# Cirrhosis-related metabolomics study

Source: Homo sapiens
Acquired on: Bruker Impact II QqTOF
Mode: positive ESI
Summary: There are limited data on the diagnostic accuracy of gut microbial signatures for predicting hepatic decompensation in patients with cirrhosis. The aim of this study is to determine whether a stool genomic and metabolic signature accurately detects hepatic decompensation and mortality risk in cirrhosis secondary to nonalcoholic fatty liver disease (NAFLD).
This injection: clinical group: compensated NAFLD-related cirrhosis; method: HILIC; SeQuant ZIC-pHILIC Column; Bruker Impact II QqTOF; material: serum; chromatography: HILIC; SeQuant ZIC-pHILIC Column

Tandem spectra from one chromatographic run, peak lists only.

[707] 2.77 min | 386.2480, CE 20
89.0631(100)
103.0427(34)
133.0903(45)
137.0638(17)
155.0745(25)
177.1171(15)
335.2277(13)
369.2200(22)
371.2339(92)
372.2390(11)

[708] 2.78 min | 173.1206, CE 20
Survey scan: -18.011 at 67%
67.0569(100)
109.1045(83)

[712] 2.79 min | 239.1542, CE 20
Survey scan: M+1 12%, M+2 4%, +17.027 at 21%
72.0839(8)
89.0631(100)
98.0630(9)
133.0905(35)
181.0908(38)
223.1016(6)
224.1698(16)

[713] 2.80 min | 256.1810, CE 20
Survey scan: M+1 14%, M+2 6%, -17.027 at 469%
89.0631(100)
90.0658(5)
133.0904(51)
151.1014(5)
177.1169(9)
181.0903(4)
195.1279(4)
239.1543(42)
240.1567(6)

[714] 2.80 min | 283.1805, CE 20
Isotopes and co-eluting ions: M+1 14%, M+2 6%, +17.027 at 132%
89.0629(100)
133.0902(70)

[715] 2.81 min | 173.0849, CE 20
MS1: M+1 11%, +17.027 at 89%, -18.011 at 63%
67.0572(100)
69.0735(43)
95.0889(50)
109.1045(86)

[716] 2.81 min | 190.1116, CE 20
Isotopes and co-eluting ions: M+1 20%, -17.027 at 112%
81.0730(46)
109.0683(100)
127.0798(53)
137.0645(87)
139.1155(39)
155.0750(67)
173.0865(49)

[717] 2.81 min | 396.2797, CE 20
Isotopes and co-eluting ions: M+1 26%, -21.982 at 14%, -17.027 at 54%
81.0729(60)
85.0314(100)
93.0732(67)
95.0890(65)
103.0425(69)
105.0731(61)
117.0735(73)
133.1049(59)
325.2226(59)
377.2690(85)

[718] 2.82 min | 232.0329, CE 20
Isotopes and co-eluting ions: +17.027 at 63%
97.0674(17)
110.0638(78)
152.0751(100)

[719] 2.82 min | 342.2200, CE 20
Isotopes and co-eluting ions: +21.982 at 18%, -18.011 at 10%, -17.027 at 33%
87.0467(8)
89.0627(100)
93.0734(9)
103.0424(45)
117.0589(13)
133.0901(52)
177.1164(12)
325.1904(14)
327.2067(100)
328.2132(7)

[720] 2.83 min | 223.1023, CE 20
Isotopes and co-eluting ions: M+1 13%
79.0567(18)
83.0519(32)
89.0636(22)
93.0731(28)
101.0277(29)
101.0632(100)
111.0481(74)
129.0579(88)
181.0928(57)
187.1011(71)

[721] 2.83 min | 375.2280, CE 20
69.0719(33)
91.0573(41)
93.0730(38)
95.0888(32)
107.0525(76)
109.0685(100)
137.1006(40)
155.1112(58)
173.1216(41)
229.1487(69)

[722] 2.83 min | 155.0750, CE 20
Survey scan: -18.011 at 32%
67.0570(99)
81.0725(100)
84.0844(80)

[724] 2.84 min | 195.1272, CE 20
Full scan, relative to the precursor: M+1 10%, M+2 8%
89.0633(100)
103.0776(28)
138.0706(73)

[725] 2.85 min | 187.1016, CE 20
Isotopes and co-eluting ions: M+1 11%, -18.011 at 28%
81.0734(91)
83.0524(69)
95.0886(59)
101.0634(100)
105.0734(57)
109.0684(81)
111.0473(76)
123.0839(73)
137.0636(73)
155.0740(64)

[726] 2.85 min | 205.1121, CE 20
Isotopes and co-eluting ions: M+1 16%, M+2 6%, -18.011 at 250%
79.0572(27)
81.0731(26)
83.0528(26)
95.0889(65)
101.0629(56)
111.0479(29)
123.0846(100)
151.0807(34)
169.0911(32)
187.1013(31)

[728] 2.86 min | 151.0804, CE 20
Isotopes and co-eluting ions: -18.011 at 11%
105.0733(71)
110.0631(57)
123.0850(100)

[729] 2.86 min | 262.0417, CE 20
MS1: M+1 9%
108.0479(100)
182.0876(88)

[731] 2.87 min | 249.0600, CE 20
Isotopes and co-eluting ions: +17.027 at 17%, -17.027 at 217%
101.0641(17)
110.0641(51)
125.0644(17)
152.0747(100)
232.0325(62)

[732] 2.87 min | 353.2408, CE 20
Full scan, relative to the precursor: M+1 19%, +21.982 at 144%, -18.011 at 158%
67.0569(61)
81.0727(100)
87.0471(85)
95.0884(56)
107.0530(68)
109.0683(69)
121.0690(73)
151.1157(60)
333.2133(58)
351.2240(98)

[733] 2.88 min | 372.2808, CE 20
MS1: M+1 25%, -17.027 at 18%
79.0574(36)
81.0729(43)
93.0731(48)
99.0476(100)
103.0418(55)
109.0687(85)
115.0426(38)
117.0581(61)
301.2210(41)
319.2301(35)

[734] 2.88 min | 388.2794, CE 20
89.0630(42)
109.0686(22)
111.0482(31)
133.0900(31)
137.0641(65)
155.0747(100)
173.0855(52)
317.2190(25)
335.2276(35)
371.2350(38)

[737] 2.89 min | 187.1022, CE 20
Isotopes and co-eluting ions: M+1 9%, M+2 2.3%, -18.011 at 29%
81.0736(71)
83.0516(55)
95.0879(69)
101.0639(76)
105.0751(38)
109.0689(35)
111.0476(59)
123.0845(100)
137.0639(58)
151.0796(42)

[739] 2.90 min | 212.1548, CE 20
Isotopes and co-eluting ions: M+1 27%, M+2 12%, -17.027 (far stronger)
89.0629(100)
90.0665(5)
107.0740(10)
133.0900(43)
151.1007(4)
177.1160(4)
195.1278(40)
196.1309(4)

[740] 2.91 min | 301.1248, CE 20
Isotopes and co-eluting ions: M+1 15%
89.0629(100)
113.0626(9)
133.0909(49)
177.1172(18)
255.1189(12)
283.1809(68)

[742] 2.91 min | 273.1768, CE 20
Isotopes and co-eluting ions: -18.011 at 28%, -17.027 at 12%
95.0896(37)
123.0853(100)
151.0803(58)
167.0757(26)
169.0915(43)

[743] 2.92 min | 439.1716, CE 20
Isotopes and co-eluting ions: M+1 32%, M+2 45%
207.0967(100)
208.1003(17)
235.1030(49)
375.1469(15)
403.1500(39)
405.1490(19)
421.1621(47)
422.1598(13)
423.1624(15)
439.1688(17)

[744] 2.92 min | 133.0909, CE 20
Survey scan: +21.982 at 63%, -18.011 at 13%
86.0995(100)

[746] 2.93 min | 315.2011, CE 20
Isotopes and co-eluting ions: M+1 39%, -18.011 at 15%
71.0881(22)
87.0471(13)
91.0578(29)
99.0843(16)
129.0745(18)
131.0897(19)
143.0903(12)
151.1161(18)
155.0901(12)
315.2014(100)

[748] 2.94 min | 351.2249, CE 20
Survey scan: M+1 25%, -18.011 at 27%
81.0731(74)
87.0471(82)
99.0837(63)
107.0527(84)
109.0686(100)
115.0433(65)
121.0692(87)
151.1167(69)
333.2118(64)
351.2231(99)

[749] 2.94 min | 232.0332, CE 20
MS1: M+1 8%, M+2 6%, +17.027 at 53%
69.0738(8)
81.0736(9)
110.0638(58)
152.0752(100)
153.0790(8)
212.1692(7)
232.0330(9)

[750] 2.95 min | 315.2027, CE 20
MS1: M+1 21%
71.0886(29)
87.0469(13)
91.0573(23)
99.0837(18)
107.0521(14)
117.0738(13)
129.0746(31)
151.1164(22)
199.1164(13)
315.2022(100)

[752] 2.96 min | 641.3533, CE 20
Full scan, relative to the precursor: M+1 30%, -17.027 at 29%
89.0629(94)
103.0796(29)
133.0895(43)
152.0755(100)
232.0331(66)
249.0593(34)
357.2852(58)
410.3374(64)
411.3405(28)
544.3730(55)

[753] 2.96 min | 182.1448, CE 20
89.0633(100)
103.0787(13)
107.0745(17)
108.0481(35)

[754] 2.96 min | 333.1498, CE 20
81.0731(22)
87.0472(25)
91.0574(24)
121.0689(25)
186.0970(29)
203.1480(85)
241.1033(49)
255.1184(83)
283.1123(81)
301.1233(100)

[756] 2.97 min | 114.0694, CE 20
69.0730(92)
70.0684(96)
96.0828(100)
114.0700(91)

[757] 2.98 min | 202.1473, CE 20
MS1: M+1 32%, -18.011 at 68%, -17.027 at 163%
81.0728(22)
95.0881(23)
107.0895(17)
123.0842(40)
125.1003(20)
156.1438(29)
184.1392(100)

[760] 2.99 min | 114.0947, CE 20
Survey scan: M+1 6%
69.0734(11)
79.0564(11)
96.0836(13)
114.0950(100)

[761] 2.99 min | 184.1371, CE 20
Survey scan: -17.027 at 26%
89.0629(100)
95.0888(34)
108.0481(47)
123.0847(39)

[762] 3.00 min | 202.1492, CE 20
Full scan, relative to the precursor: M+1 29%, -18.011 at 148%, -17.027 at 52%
81.0724(15)
95.0888(18)
107.0892(16)
123.0844(18)
135.0840(12)
156.1433(20)
169.0915(12)
184.1386(100)

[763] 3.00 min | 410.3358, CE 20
81.0357(10)
103.0428(12)
141.0596(18)
175.1529(13)
357.2861(100)
358.2881(29)
359.2266(12)
375.2927(12)
410.3313(10)

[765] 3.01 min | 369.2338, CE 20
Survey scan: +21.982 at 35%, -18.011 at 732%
81.0732(96)
87.0474(58)
95.0891(62)
99.0836(92)
103.0417(66)
117.0596(100)
151.1178(59)
301.2225(73)
333.2129(93)
351.2232(98)

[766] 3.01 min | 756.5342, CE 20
87.0841(19)
89.0632(100)
101.0999(21)
103.0790(39)
117.0942(19)
133.0900(70)
147.1057(46)
177.1150(22)
191.1324(27)
301.1245(21)

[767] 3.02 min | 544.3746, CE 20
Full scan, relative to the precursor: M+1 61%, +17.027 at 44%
89.0631(9)
133.0913(12)
152.0752(100)

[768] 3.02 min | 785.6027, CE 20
87.0841(23)
89.0627(61)
103.0787(27)
133.0904(47)
147.1052(24)
191.1346(18)
357.2855(100)
358.2869(24)
375.2924(30)
785.6011(31)

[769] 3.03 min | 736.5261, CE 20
89.0632(100)
101.1009(14)
103.0800(37)
131.1108(15)
133.0902(55)
147.1061(38)
177.1172(22)
191.1324(29)
249.0594(14)
301.1259(23)

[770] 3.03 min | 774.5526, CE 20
87.0465(19)
87.0843(22)
89.0632(100)
101.0633(22)
103.0793(42)
117.0964(19)
133.0905(85)
147.1060(46)
161.1228(18)
191.1328(21)

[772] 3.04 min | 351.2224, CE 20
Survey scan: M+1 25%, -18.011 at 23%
71.0887(65)
81.0731(47)
87.0473(56)
99.0839(100)
107.0531(74)
109.0692(60)
115.0432(53)
121.0690(53)
333.2131(44)
351.2226(100)

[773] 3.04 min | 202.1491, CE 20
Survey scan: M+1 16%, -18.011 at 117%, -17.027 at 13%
81.0726(11)
97.1042(12)
100.0796(10)
107.0893(13)
123.0843(17)
153.0953(11)
156.1427(27)
184.1380(100)

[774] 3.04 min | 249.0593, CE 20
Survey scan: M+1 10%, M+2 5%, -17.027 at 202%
110.0642(35)
111.0674(5)
152.0752(100)
153.0787(10)
232.0327(53)

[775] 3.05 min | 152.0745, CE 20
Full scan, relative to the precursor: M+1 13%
110.0645(100)
152.0753(61)

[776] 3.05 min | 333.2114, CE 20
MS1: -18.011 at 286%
87.0479(23)
203.1488(73)
219.1064(40)
241.1026(34)
255.1183(70)
283.1142(54)
301.1238(100)
302.1292(22)
315.2002(24)
333.2156(31)

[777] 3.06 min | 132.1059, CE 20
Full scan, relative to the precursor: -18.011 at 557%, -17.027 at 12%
76.0783(100)
86.0998(98)

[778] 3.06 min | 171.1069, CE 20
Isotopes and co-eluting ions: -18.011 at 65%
79.0565(100)
107.0888(45)
109.1045(48)
114.0951(63)
153.0943(40)

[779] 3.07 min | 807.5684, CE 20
89.0630(100)
101.0627(27)
103.0779(44)
133.0905(63)
147.1048(24)
177.1165(22)
191.1324(31)

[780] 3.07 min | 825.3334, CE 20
89.0639(100)
101.0643(33)
101.0994(32)
103.0787(43)
133.0896(62)
147.1065(38)
177.1182(35)
191.1318(36)
417.2458(30)
549.4995(42)

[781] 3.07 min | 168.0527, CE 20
79.0577(100)
107.0897(84)
123.0854(82)
168.0537(63)

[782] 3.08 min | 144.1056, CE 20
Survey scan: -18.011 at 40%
69.0364(46)
126.0956(100)

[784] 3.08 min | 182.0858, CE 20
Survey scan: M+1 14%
80.0524(11)
89.0632(24)
108.0483(100)
124.0450(8)
139.0671(13)
140.0736(13)
182.0854(19)

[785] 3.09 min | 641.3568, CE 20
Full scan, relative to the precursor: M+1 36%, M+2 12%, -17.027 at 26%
89.0627(16)
133.0902(14)
152.0747(100)
232.0327(55)
249.0587(29)
357.2849(46)
410.3314(42)
411.3353(15)
544.3705(52)
545.3732(13)

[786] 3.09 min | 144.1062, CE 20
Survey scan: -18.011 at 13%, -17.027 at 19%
69.0362(38)
126.0956(100)

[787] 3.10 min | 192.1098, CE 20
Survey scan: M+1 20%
89.0632(92)
108.0518(15)
128.1111(100)
130.0688(18)
133.0889(16)

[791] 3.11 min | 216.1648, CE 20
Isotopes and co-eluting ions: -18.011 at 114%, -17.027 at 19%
67.0569(59)
69.0723(92)
81.0727(37)
95.0895(45)
135.1200(56)
198.1539(100)

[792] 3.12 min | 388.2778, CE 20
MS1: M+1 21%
81.0725(31)
89.0624(25)
109.0691(33)
111.0473(31)
137.0648(67)
155.0751(68)
173.0858(26)
317.2174(46)
335.2285(100)
353.2408(24)

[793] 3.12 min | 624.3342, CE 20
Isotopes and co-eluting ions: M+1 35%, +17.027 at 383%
89.0634(23)
133.0888(37)
152.0752(100)
357.2859(13)

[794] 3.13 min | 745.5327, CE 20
87.0474(20)
87.0840(22)
89.0630(100)
103.0786(34)
133.0902(66)
145.1269(17)
147.1057(25)
161.1222(16)
177.1160(21)
191.1322(24)

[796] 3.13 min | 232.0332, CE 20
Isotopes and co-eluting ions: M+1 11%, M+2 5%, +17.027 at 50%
92.0529(5)
93.0366(3)
108.0485(3)
110.0639(61)
111.0666(5)
152.0755(100)
153.0792(9)
232.0342(11)

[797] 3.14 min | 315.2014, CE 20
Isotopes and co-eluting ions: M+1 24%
87.0478(22)
91.0582(18)
107.0530(39)
117.0738(14)
121.0686(17)
129.0742(41)
131.0897(11)
143.0895(12)
167.0755(16)
315.2007(100)

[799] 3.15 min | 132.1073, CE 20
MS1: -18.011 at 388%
76.0796(85)
86.0994(100)

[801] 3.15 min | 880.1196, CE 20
89.0637(12)
103.0783(16)
133.0905(13)
191.1315(12)
600.5120(13)
601.5257(31)
603.5446(100)
604.5474(33)
605.5604(20)
863.5781(17)

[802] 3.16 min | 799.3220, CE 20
87.0833(28)
89.0631(100)
101.0993(30)
103.0788(44)
133.0900(73)
145.1264(28)
147.1059(65)
177.1167(31)
357.2859(28)
410.3356(37)

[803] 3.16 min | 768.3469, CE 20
89.0634(100)
101.0992(21)
103.0792(51)
133.0903(76)
147.1061(46)
159.1432(20)
177.1162(25)
191.1323(29)
205.1484(25)
235.1601(22)

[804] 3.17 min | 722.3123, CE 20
87.0842(18)
89.0632(100)
103.0789(48)
133.0900(51)
147.1061(31)
152.0747(21)
177.1170(23)
191.1319(24)
333.1511(25)
392.3215(18)

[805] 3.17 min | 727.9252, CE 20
73.0676(19)
87.0477(22)
89.0632(100)
101.0641(19)
103.0784(63)
133.0903(73)
147.1065(42)
177.1177(25)
191.1327(27)
333.1512(23)

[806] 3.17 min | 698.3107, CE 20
87.0831(30)
89.0629(100)
103.0791(57)
133.0900(93)
145.1261(27)
147.1061(33)
177.1176(30)
191.1332(36)

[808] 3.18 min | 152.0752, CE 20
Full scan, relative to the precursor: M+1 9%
110.0638(100)
152.0767(55)

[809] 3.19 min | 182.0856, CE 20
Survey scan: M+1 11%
80.0529(14)
108.0483(100)
109.0520(9)
124.0424(9)
126.0945(11)
139.0666(13)
140.0743(12)
182.0855(20)

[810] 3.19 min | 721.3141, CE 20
89.0630(100)
101.0631(20)
103.0791(54)
131.1110(19)
133.0905(61)
147.1065(42)
152.0757(28)
177.1184(24)
191.1320(36)
392.3250(20)

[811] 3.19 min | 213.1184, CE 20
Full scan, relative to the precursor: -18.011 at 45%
89.0631(100)
97.0675(13)
133.0900(35)
135.1203(17)
195.1268(36)
198.1555(15)

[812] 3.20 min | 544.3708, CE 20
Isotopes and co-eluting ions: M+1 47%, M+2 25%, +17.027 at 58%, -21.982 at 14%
152.0753(100)

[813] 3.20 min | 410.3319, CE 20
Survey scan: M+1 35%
147.1212(5)
182.0881(5)
339.2737(5)
357.2850(100)
358.2896(22)
375.2952(6)
410.3340(6)

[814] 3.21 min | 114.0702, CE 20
70.0678(100)
79.0569(78)

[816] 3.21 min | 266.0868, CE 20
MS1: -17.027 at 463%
110.0635(14)
145.0535(3)
152.0752(100)
153.0780(8)
232.0326(84)
233.0367(6)
234.0302(5)

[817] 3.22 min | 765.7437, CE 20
89.0630(100)
101.0993(25)
103.0792(55)
133.0903(84)
147.1052(41)
177.1172(40)
191.1342(30)
205.1485(23)
249.0580(29)
763.5428(27)

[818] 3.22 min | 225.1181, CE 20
162.0953(100)

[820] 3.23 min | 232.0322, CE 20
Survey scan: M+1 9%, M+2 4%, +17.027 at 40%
110.0639(58)
111.0665(4)
152.0753(100)
153.0785(8)
232.0329(10)

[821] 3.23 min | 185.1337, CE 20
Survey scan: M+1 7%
70.0682(5)
98.0634(54)
100.0791(9)
125.1112(14)
126.0953(100)
127.0992(9)
143.1231(14)
185.1329(8)

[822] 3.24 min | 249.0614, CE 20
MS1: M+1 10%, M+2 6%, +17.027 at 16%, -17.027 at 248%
110.0637(37)
111.0672(4)
149.1011(4)
152.0753(100)
153.0789(8)
177.0964(5)
232.0324(51)
233.0364(5)

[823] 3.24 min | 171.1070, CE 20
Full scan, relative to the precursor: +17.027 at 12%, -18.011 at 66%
79.0577(100)

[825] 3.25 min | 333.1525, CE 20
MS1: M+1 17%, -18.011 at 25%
105.0740(19)
136.0790(17)
159.0842(16)
174.0954(18)
219.1078(23)
255.1188(29)
283.1116(27)
301.1244(43)
315.1410(17)
333.1505(100)

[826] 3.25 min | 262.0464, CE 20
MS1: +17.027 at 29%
108.0483(100)
152.0750(28)
182.0864(72)
232.0331(20)

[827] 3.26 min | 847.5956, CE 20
89.0630(100)
101.0638(43)
101.1006(42)
103.0792(67)
133.0898(84)
147.1057(46)
185.1335(43)
191.1317(47)
575.5085(66)
583.2615(44)

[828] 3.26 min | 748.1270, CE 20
89.0633(100)
101.0616(17)
101.0993(18)
103.0788(48)
133.0901(57)
147.1062(38)
177.1173(26)
191.1313(17)
205.1470(19)
249.0608(19)

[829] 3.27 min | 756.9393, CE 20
87.0475(23)
89.0632(100)
101.0633(19)
101.0988(27)
103.0790(54)
115.1160(19)
133.0903(63)
147.1050(39)
177.1180(17)
191.1333(35)

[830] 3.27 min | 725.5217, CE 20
89.0630(100)
103.0783(47)
133.0908(63)
147.1048(23)
161.1210(22)
177.1156(19)
333.1522(70)
334.1537(17)

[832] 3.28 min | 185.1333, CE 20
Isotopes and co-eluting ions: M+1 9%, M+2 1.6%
70.0684(5)
98.0635(45)
100.0789(8)
125.1116(13)
126.0954(100)
127.0987(11)
143.1219(10)
185.1326(11)

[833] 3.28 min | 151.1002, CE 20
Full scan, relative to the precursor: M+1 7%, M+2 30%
65.0415(19)
110.0640(100)

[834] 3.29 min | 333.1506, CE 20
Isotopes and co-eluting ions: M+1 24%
136.0805(16)
138.0591(12)
174.0960(13)
190.0906(17)
255.1183(13)
283.1139(13)
291.1399(11)
301.1244(14)
315.1414(19)
333.1504(100)

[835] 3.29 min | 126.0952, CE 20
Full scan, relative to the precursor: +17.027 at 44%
69.0362(24)
70.0684(31)
98.0635(78)
126.0956(100)

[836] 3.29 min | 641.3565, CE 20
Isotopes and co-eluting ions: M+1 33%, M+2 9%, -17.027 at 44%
89.0633(17)
152.0751(100)
232.0330(47)
249.0594(36)
357.2852(34)
375.2957(12)
410.3337(42)
411.3362(10)
544.3713(43)
545.3726(17)

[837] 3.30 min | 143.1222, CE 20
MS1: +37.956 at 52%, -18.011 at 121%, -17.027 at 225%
98.0638(48)
126.0955(100)

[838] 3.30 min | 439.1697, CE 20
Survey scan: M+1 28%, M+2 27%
192.0852(18)
207.0964(100)
208.0996(19)
235.1027(23)
375.1418(12)
377.1378(12)
403.1507(12)
421.1600(37)
423.1556(11)
439.1709(55)

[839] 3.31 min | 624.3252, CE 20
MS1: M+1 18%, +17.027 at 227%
89.0628(18)
133.0906(13)
152.0750(100)
153.0786(11)

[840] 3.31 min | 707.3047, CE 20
87.0466(30)
89.0630(100)
103.0791(53)
133.0905(69)
147.1066(49)
177.1174(38)
315.1404(31)
333.1530(20)
459.2512(20)
476.2842(29)

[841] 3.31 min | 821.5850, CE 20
87.0834(31)
89.0631(100)
103.0797(48)
133.0891(71)
145.1270(32)
147.1061(36)
159.1420(26)
191.1334(29)
583.2632(25)

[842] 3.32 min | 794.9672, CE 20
87.0472(31)
89.0628(100)
101.0643(25)
103.0797(45)
133.0908(61)
147.1065(54)
191.1328(43)
249.0579(35)
266.0849(38)
333.1500(41)

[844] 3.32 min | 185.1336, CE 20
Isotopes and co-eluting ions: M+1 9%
70.0681(4)
98.0635(39)
100.0794(7)
125.1116(12)
126.0956(100)
127.0990(8)
143.1227(12)
185.1340(10)

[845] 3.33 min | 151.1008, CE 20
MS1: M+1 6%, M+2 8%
89.0636(42)
110.0642(100)

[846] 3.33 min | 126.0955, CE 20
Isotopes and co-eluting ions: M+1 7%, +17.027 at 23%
69.0363(20)
70.0680(43)
98.0635(83)
126.0954(100)

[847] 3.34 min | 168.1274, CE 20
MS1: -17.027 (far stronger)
89.0628(100)
133.0900(11)
151.1008(21)

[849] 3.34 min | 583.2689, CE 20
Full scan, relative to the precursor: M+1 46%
152.0750(5)
253.1024(5)
295.1134(18)
296.1195(4)
297.1291(12)
333.1505(57)
334.1538(12)
538.2584(4)
581.2487(28)
583.2621(100)

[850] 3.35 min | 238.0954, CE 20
88.0421(46)
107.0895(56)
134.1015(88)
238.0953(100)

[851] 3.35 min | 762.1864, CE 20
89.0629(100)
103.0792(47)
133.0899(60)
147.1056(38)
249.0586(75)
266.0854(70)
400.1242(30)
417.1488(37)
497.1082(74)
514.1355(30)

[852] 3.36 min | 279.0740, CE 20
108.0483(100)
140.0749(18)
182.0862(86)
262.0437(85)

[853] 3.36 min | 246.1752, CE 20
110.0640(33)
152.0752(100)
232.0330(49)

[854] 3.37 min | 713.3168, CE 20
87.0831(24)
89.0624(100)
103.0787(53)
133.0902(67)
145.1258(22)
147.1053(55)
191.1317(30)
249.0611(24)

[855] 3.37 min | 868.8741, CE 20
89.0622(94)
103.0781(50)
129.0955(45)
133.0904(100)
147.1055(65)
333.1509(52)

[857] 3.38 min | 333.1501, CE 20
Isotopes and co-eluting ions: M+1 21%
101.0268(9)
136.0801(13)
138.0594(10)
174.0959(14)
190.0913(20)
215.1228(10)
216.1071(11)
231.1183(11)
315.1390(23)
333.1504(100)
